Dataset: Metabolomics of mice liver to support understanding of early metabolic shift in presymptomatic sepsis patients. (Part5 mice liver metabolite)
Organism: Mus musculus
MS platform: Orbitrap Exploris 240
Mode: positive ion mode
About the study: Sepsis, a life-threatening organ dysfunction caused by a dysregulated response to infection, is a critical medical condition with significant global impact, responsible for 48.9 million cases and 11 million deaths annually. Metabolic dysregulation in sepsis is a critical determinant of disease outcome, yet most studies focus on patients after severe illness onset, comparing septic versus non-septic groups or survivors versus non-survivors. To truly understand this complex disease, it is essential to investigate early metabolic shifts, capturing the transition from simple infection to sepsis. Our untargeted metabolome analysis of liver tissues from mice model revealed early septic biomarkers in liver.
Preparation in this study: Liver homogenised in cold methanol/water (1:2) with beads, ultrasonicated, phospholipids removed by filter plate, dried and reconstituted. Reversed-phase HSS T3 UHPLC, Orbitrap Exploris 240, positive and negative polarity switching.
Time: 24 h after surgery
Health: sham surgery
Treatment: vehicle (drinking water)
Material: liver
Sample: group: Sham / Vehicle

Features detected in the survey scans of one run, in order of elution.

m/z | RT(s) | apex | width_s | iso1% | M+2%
681.032 | 401 | 3.5e5 | 3 | - | -
609.061 | 401 | 3.2e5 | 3 | - | -
703.047 | 401 | 3.2e5 | 5 | - | -
207.057 | 401 | 3.0e5 | 3 | - | -
379.890 | 401 | 2.9e5 | 3 | - | -
582.809 | 402 | 1.8e6 | 3 | - | -
354.200 | 402 | 1.6e6 | 3 | - | -
582.559 | 402 | 1.5e6 | 3 | 74 | -
776.409 | 402 | 1.5e6 | 3 | 111 | -
845.427 | 402 | 1.4e6 | 3 | 119 | -
670.850 | 402 | 1.4e6 | 3 | 84 | -
224.084 | 402 | 1.3e6 | 3 | - | -
761.421 | 402 | 8.3e5 | 3 | - | -
609.311 | 402 | 5.8e5 | 3 | 37 | -
609.562 | 402 | 5.6e5 | 3 | - | -
701.878 | 402 | 5.2e5 | 3 | - | -
375.130 | 402 | 5.1e5 | 3 | - | -
84.960 | 402 | 2.8e5 | 68 | - | -
684.399 | 402 | 2.1e5 | 3 | - | -
788.909 | 403 | 1.3e6 | 3 | 110 | -
605.336 | 403 | 1.3e6 | 2 | 63 | -
382.177 | 403 | 1.2e6 | 3 | - | -
643.355 | 403 | 1.1e6 | 3 | 87 | -
703.428 | 403 | 7.5e5 | 3 | - | -
537.302 | 403 | 5.8e5 | 3 | - | -
654.344 | 403 | 5.7e5 | 3 | 66 | -
674.052 | 403 | 5.2e5 | 3 | 111 | -
726.409 | 403 | 4.1e5 | 4 | - | -
713.730 | 403 | 3.6e5 | 3 | 116 | -
842.961 | 403 | 3.6e5 | 5 | - | -
833.457 | 403 | 3.4e5 | 3 | - | -
701.374 | 403 | 3.0e5 | 4 | - | -
726.608 | 403 | 2.0e5 | 3 | - | -
143.107 | 403 | 1.9e5 | 22 | - | -
520.332 | 403 | 1.8e6 | 3 | - | -
275.160 | 403 | 1.8e6 | 3 | - | -
237.123 | 403 | 1.1e6 | 2 | - | -
435.248 | 403 | 1.1e6 | 3 | - | -
559.344 | 403 | 1.0e6 | 3 | 64 | -
628.663 | 403 | 6.8e5 | 3 | 102 | -
297.142 | 403 | 6.6e5 | 3 | - | -
723.604 | 403 | 6.4e5 | 3 | - | -
724.004 | 403 | 6.0e5 | 3 | - | -
723.804 | 403 | 6.0e5 | 3 | - | -
275.113 | 403 | 5.9e5 | 5 | - | -
737.412 | 403 | 3.7e5 | 3 | - | -
674.920 | 403 | 3.3e5 | 6 | - | -
746.401 | 403 | 2.8e5 | 3 | - | -
724.204 | 403 | 2.6e5 | 3 | - | -
817.429 | 403 | 2.4e5 | 3 | - | -
703.358 | 404 | 9.4e5 | 3 | 109 | -
407.265 | 404 | 7.3e5 | 3 | - | -
696.874 | 404 | 5.2e5 | 3 | - | -
357.214 | 404 | 4.7e5 | 3 | - | -
768.731 | 404 | 4.1e5 | 4 | 156 | -
816.752 | 404 | 4.0e5 | 3 | - | -
612.343 | 404 | 2.9e5 | 3 | - | -
730.408 | 404 | 2.6e5 | 3 | - | -
937.476 | 405 | 1.4e6 | 3 | 116 | -
703.610 | 405 | 1.4e6 | 3 | 54 | -
309.181 | 405 | 1.3e6 | 3 | - | -
728.871 | 405 | 9.9e5 | 3 | - | -
755.897 | 405 | 8.5e5 | 3 | 97 | -
728.622 | 405 | 5.7e5 | 3 | 129 | -
971.158 | 405 | 5.3e5 | 3 | 147 | -
729.374 | 405 | 4.3e5 | 3 | - | -
713.424 | 405 | 4.1e5 | 3 | - | -
732.374 | 405 | 3.7e5 | 3 | - | -
593.667 | 405 | 3.6e5 | 3 | 141 | -
649.362 | 405 | 3.1e5 | 3 | - | -
694.360 | 405 | 2.2e5 | 3 | - | -
793.429 | 405 | 2.0e5 | 3 | 75 | -
107.085 | 405 | 1.9e5 | 5 | - | -
588.018 | 405 | 1.6e6 | 3 | 109 | -
566.810 | 405 | 1.2e6 | 3 | 54 | -
490.289 | 405 | 1.2e6 | 3 | 69 | -
132.102 | 405 | 1.0e6 | 3 | - | -
473.961 | 405 | 9.5e5 | 3 | 83 | -
501.270 | 405 | 9.1e5 | 2 | - | -
480.587 | 405 | 8.7e5 | 3 | 85 | -
403.236 | 405 | 8.5e5 | 3 | 64 | -
529.281 | 405 | 8.0e5 | 3 | 63 | -
561.819 | 405 | 7.7e5 | 3 | 94 | -
764.917 | 405 | 7.4e5 | 3 | - | -
245.150 | 405 | 6.4e5 | 3 | - | -
765.167 | 405 | 6.1e5 | 3 | - | -
340.259 | 405 | 6.0e5 | 3 | - | -
243.170 | 405 | 4.3e5 | 3 | - | -
206.154 | 405 | 3.6e5 | 3 | - | -
588.994 | 405 | 3.6e5 | 3 | - | -
881.519 | 405 | 3.2e5 | 3 | - | -
615.346 | 405 | 3.1e5 | 3 | - | -
408.249 | 405 | 2.8e5 | 4 | - | -
500.768 | 405 | 2.4e5 | 3 | - | -
415.255 | 405 | 2.2e5 | 4 | - | -
709.386 | 405 | 2.2e5 | 5 | - | -
589.664 | 405 | 2.1e5 | 3 | - | -
225.131 | 405 | 1.7e5 | 17 | - | -
393.731 | 406 | 1.3e6 | 3 | 56 | -
634.682 | 406 | 1.2e6 | 3 | 89 | -
